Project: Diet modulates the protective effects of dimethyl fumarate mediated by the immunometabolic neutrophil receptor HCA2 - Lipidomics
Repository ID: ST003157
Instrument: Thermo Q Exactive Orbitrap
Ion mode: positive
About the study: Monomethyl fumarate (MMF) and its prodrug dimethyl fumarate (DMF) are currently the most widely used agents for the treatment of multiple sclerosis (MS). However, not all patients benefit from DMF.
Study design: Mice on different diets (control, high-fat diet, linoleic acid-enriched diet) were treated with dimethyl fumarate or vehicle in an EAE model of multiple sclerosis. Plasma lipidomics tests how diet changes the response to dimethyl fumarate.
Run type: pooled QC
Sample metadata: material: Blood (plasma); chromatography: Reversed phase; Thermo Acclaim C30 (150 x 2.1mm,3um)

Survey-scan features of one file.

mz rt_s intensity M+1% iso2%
729.928 72 1.3e7 70 -
707.915 72 8.4e6 - -
892.533 72 8.3e6 - -
584.352 72 8.1e6 - -
795.969 72 7.2e6 157 -
824.479 72 5.3e6 - -
915.047 72 4.2e6 - -
743.429 72 3.5e6 - -
721.916 72 2.7e6 - -
806.959 74 1.4e7 77 -
674.881 74 1.4e7 48 -
704.882 74 1.3e7 87 -
543.983 74 1.1e7 - -
814.946 74 1.1e7 92 -
630.854 74 9.1e6 - -
525.284 74 8.5e6 - -
850.983 74 7.5e6 81 -
859.472 74 7.3e6 - -
829.474 74 7.2e6 - -
437.232 74 6.9e6 - -
895.510 74 6.5e6 - -
569.309 74 6.4e6 - -
639.346 74 6.1e6 - -
740.393 74 6.1e6 - -
481.257 74 6.0e6 - -
754.420 74 5.8e6 - -
578.659 74 5.6e6 - -
541.258 74 5.1e6 - -
872.997 74 5.1e6 83 -
1106.645 74 4.9e6 - -
1194.696 74 3.9e6 - -
935.976 76 1.3e7 - -
719.409 76 1.3e7 50 -
619.306 76 1.3e7 - -
696.894 76 1.2e7 58 -
1419.779 76 1.2e7 94 -
652.867 76 1.1e7 46 -
1523.804 76 1.1e7 74 -
942.016 76 1.0e7 80 -
597.293 76 8.3e6 - -
1507.830 76 7.4e6 81 -
958.491 76 7.2e6 - -
1595.879 76 6.6e6 - -
1567.830 76 6.5e6 74 -
608.842 76 5.5e6 - -
837.460 76 5.4e6 109 -
585.283 76 4.4e6 - -
732.407 76 3.6e6 - -
617.360 76 2.6e6 - -
1347.704 77 1.4e7 85 -
1287.701 77 1.4e7 82 -
1479.776 77 1.3e7 41 -
1391.727 77 1.3e7 61 44
1303.676 77 1.3e7 62 -
1259.649 77 1.3e7 61 -
1463.806 77 1.2e7 65 -
1435.752 77 1.2e7 78 -
1243.677 77 1.1e7 50 -
589.306 77 1.0e7 - -
1171.599 77 9.6e6 - -
1215.622 77 9.0e6 57 -
994.028 77 8.1e6 - -
963.526 77 7.8e6 75 -
671.821 77 7.2e6 - -
693.833 77 7.0e6 127 -
682.868 77 6.8e6 72 -
985.540 77 6.8e6 - -
1551.856 77 6.5e6 - -
1015.540 77 6.2e6 - -
1067.571 77 6.0e6 - -
757.355 77 5.1e6 - -
567.293 77 4.7e6 - -
785.409 77 4.7e6 - -
1008.052 77 4.3e6 - -
741.386 77 4.2e6 - -
1375.755 80 1.3e7 47 -
1155.625 80 1.1e7 63 -
1111.599 80 9.4e6 - -
1127.572 80 7.2e6 - -
902.998 80 3.8e6 - -
1083.546 80 3.6e6 - -
749.909 82 5.9e6 - -
562.842 82 2.8e6 - -
572.019 84 5.0e6 - -
315.078 87 6.0e6 - -
331.043 87 4.7e6 - -
395.267 87 3.7e6 - -
462.264 87 2.6e6 - -
513.160 87 2.0e6 - -
498.285 87 1.9e6 - -
293.096 90 3.3e6 - -
471.185 90 3.2e6 - -
302.018 90 9.6e5 - -
504.168 93 1.0e7 - -
427.264 93 8.1e6 23 -
506.165 93 3.6e6 25 -
443.238 93 3.2e6 - -
495.149 93 1.3e6 - -
250.176 93 1.3e6 - -
467.269 93 9.6e5 38 18
